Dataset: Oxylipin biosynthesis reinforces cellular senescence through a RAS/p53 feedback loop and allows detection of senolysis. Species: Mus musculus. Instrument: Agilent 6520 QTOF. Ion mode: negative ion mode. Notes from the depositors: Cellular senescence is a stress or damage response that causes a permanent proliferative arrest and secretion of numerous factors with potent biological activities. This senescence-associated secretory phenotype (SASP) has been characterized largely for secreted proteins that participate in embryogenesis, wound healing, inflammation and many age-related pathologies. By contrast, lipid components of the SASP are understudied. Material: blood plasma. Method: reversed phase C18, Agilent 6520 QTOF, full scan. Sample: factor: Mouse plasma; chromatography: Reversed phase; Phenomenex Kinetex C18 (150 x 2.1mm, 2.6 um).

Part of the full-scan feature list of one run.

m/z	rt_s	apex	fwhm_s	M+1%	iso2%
578.347	931	2.2e4	10	-	-
603.343	931	2.6e3	3	-	-
229.180	937	2.9e3	11	-	-
504.310	939	1.7e5	6	26	5
279.232	939	2.7e4	5	21	-
224.069	939	2.7e3	9	-	-
578.346	940	1.9e5	4	30	7
1097.676	940	7.8e3	6	54	20
660.349	940	5.9e3	8	34	-
407.262	940	3.9e3	9	-	-
632.317	940	3.7e3	6	43	-
1121.675	940	2.7e3	7	69	-
528.309	941	4.4e4	5	33	8
552.310	941	1.9e4	8	39	-
141.017	941	1.1e4	12	-	-
303.233	942	9.0e3	6	-	-
327.234	942	3.2e3	7	-	-
602.346	943	4.1e4	6	36	-
626.347	943	2.2e4	5	36	11
311.170	944	6.9e3	24	24	12
226.978	946	5.0e3	15	-	-
248.960	949	2.2e4	21	-	-
554.345	952	1.4e4	10	-	-
277.180	952	3.5e3	15	30	-
1033.988	955	1.6e5	9	-	-
171.138	958	3.9e3	6	-	-
204.970	961	2.8e3	24	-	-
1033.988	965	1.6e5	16	-	-
554.346	968	2.5e5	6	28	7
1049.676	968	1.2e4	5	63	-
608.318	968	4.7e3	7	-	-
557.347	968	3.4e3	3	-	-
480.310	969	2.6e5	6	25	5
255.232	970	5.1e4	9	19	-
141.017	970	1.1e4	11	-	-
530.323	970	7.9e3	8	30	-
604.361	971	8.0e3	7	-	-
636.351	971	6.5e3	7	35	-
313.181	974	2.1e4	19	21	-
580.362	977	7.4e3	13	-	-
555.345	977	3.5e3	4	-	-
325.186	978	6.7e3	25	21	-
293.180	983	4.4e3	8	20	-
580.362	989	6.4e4	4	33	8
506.325	990	6.2e4	8	28	6
281.248	991	1.0e4	7	-	-
384.936	1001	3.6e3	11	-	-
248.960	1004	2.2e4	66	-	-
325.238	1008	1.1e4	7	24	-
1035.993	1010	6.8e3	15	-	-
295.227	1010	2.8e3	24	-	-
339.203	1014	3.1e3	15	-	-
653.302	1018	1.4e4	14	34	9
269.212	1022	4.7e3	30	20	-
136.992	1022	4.4e3	7	-	-
233.155	1025	2.9e4	22	19	-
247.171	1028	2.9e3	25	25	-
520.910	1031	2.7e3	41	-	-
204.970	1031	2.6e3	64	-	-
297.242	1043	3.4e3	36	-	-
431.301	1043	2.9e3	20	-	-
508.341	1045	1.0e4	8	-	-
582.378	1046	1.2e4	9	-	-
339.253	1046	4.7e3	7	32	-
343.227	1049	2.9e3	21	-	-
636.350	1058	2.8e3	9	-	-
508.341	1060	1.0e5	8	28	6
141.017	1060	1.0e4	14	-	-
284.267	1060	3.8e3	70	-	-
582.378	1061	1.1e5	6	33	7
399.321	1061	3.5e3	39	-	-
1105.741	1061	3.5e3	7	-	-
226.978	1071	5.5e3	30	-	-
608.393	1077	3.4e3	7	-	-
534.355	1078	2.7e3	12	-	-
473.283	1079	6.3e3	9	32	-
199.170	1080	2.8e4	7	15	-
520.909	1083	2.6e3	32	-	-
205.159	1086	4.1e3	23	-	-
343.226	1086	2.8e3	23	20	-
256.234	1095	2.7e3	9	-	-
299.203	1108	1.8e4	24	25	-
250.145	1110	6.0e3	24	-	-
311.254	1122	3.5e3	7	-	-
226.978	1125	6.2e3	12	-	-
297.243	1126	1.0e4	18	25	-
311.204	1129	4.7e3	26	-	-
1035.991	1134	7.1e3	6	-	-
417.320	1134	2.6e3	70	-	-
384.937	1137	4.5e3	13	-	-
313.217	1138	1.4e4	25	27	-
213.182	1143	3.1e3	5	-	-
99.009	1144	4.7e3	10	-	-
226.978	1146	6.1e3	8	-	-
301.217	1166	1.0e4	36	22	-
413.292	1171	5.8e3	33	-	-
536.374	1178	2.7e3	12	-	-
241.216	1183	3.1e3	27	-	-
278.219	1189	3.3e3	21	-	-
277.217	1192	1.7e4	24	-	-
185.190	1192	2.7e3	37	-	-
218.986	1194	3.1e3	29	-	-
226.978	1195	6.9e3	8	-	-
852.981	1198	2.7e3	30	-	-
1034.991	1204	4.2e4	22	-	-
799.009	1204	9.0e3	16	-	-
194.988	1207	3.0e3	38	-	-
227.201	1210	2.2e4	26	17	-
409.331	1217	4.5e3	12	-	-
328.236	1222	3.0e3	16	-	-
327.233	1228	1.1e4	5	-	-
253.217	1234	2.6e4	26	-	-
254.220	1237	4.8e3	29	-	-
389.291	1243	1.2e5	23	25	-
226.979	1243	6.8e3	11	-	-
520.911	1243	4.2e3	19	-	-
391.296	1246	5.0e3	36	-	-
129.056	1247	2.6e3	13	-	-
384.935	1249	6.8e3	9	-	-
304.236	1249	3.9e3	23	-	-
769.416	1252	8.2e3	18	-	-
226.978	1252	7.0e3	12	-	-
656.425	1255	6.9e3	31	-	-
303.233	1258	1.6e4	27	-	-
655.421	1258	1.3e4	32	-	-
297.243	1260	3.0e3	21	-	-
285.032	1268	2.6e3	121	-	-
279.233	1274	1.3e5	30	-	-
415.306	1277	6.8e3	39	-	-
281.242	1277	4.8e3	36	-	-
1033.988	1280	1.9e5	24	-	-
280.236	1280	2.5e4	30	-	-
1035.993	1280	8.1e3	9	-	-
361.236	1280	6.0e3	26	-	-
415.209	1280	3.8e3	9	-	-
321.218	1282	2.7e3	35	-	-
241.216	1295	7.5e3	40	-	-
695.312	1307	1.1e5	34	38	10
671.270	1307	3.7e3	21	-	-
698.310	1307	2.7e3	12	-	-
267.231	1317	2.9e3	33	-	-
465.305	1327	6.7e3	15	34	19
305.248	1331	6.0e3	16	24	-
403.306	1334	7.2e3	27	27	-
199.168	1334	2.9e3	17	-	-
153.091	1336	3.1e3	29	-	-
683.582	1337	1.6e4	79	-	-
656.552	1337	4.1e3	64	-	-
103.040	1338	4.2e3	87	-	-
381.329	1338	2.9e3	16	32	-
655.548	1340	8.6e3	82	-	-
185.189	1340	3.6e3	26	-	-
391.214	1340	3.2e3	7	-	-
708.650	1340	2.7e3	64	-	-
389.303	1343	4.3e3	37	-	-
637.456	1343	2.7e3	8	-	-
199.166	1343	2.6e3	8	-	-
226.979	1346	1.2e4	11	-	-
648.629	1347	3.3e3	62	51	-
141.090	1347	3.2e3	42	-	-
441.253	1349	6.8e3	42	-	-
297.228	1350	5.5e3	15	-	-
382.232	1350	3.9e3	38	-	-
99.045	1350	3.9e3	76	-	-
139.076	1350	3.5e3	46	-	-
111.044	1350	3.1e3	95	-	-
115.039	1351	3.2e3	36	-	-
520.912	1352	4.8e3	6	-	-
97.065	1353	3.2e3	99	-	-
285.032	1355	5.3e3	76	-	-
338.240	1355	4.8e3	18	-	-
419.239	1355	3.4e3	25	-	-
738.347	1355	2.9e3	76	-	-
381.229	1356	1.1e4	38	-	-
637.466	1358	5.5e3	29	-	-
186.104	1358	3.4e3	44	-	-
257.239	1359	1.3e4	36	-	-
213.147	1359	2.9e3	12	-	-
87.045	1360	6.1e3	36	-	-
391.207	1361	7.4e3	7	23	-
638.467	1361	3.2e3	30	-	-
615.453	1361	3.1e3	11	-	-
925.112	1361	2.8e3	31	-	-
533.455	1362	1.8e4	33	-	-
141.053	1364	3.3e3	105	-	-
425.298	1365	3.5e3	14	-	-
297.224	1366	6.4e3	29	-	-
337.236	1368	2.7e4	36	-	-
127.073	1369	2.7e3	24	-	-
381.336	1370	6.9e3	16	33	-
511.463	1371	4.0e3	12	-	-
331.264	1371	3.4e3	33	29	-
255.233	1372	6.2e5	39	18	-
534.458	1374	6.2e3	34	-	-
879.799	1374	2.6e3	42	-	-
115.076	1375	4.6e3	36	-	-
153.091	1376	2.9e3	27	-	-
419.237	1377	3.6e3	11	-	-
362.940	1377	2.8e3	17	-	-
559.469	1380	4.1e3	22	46	-
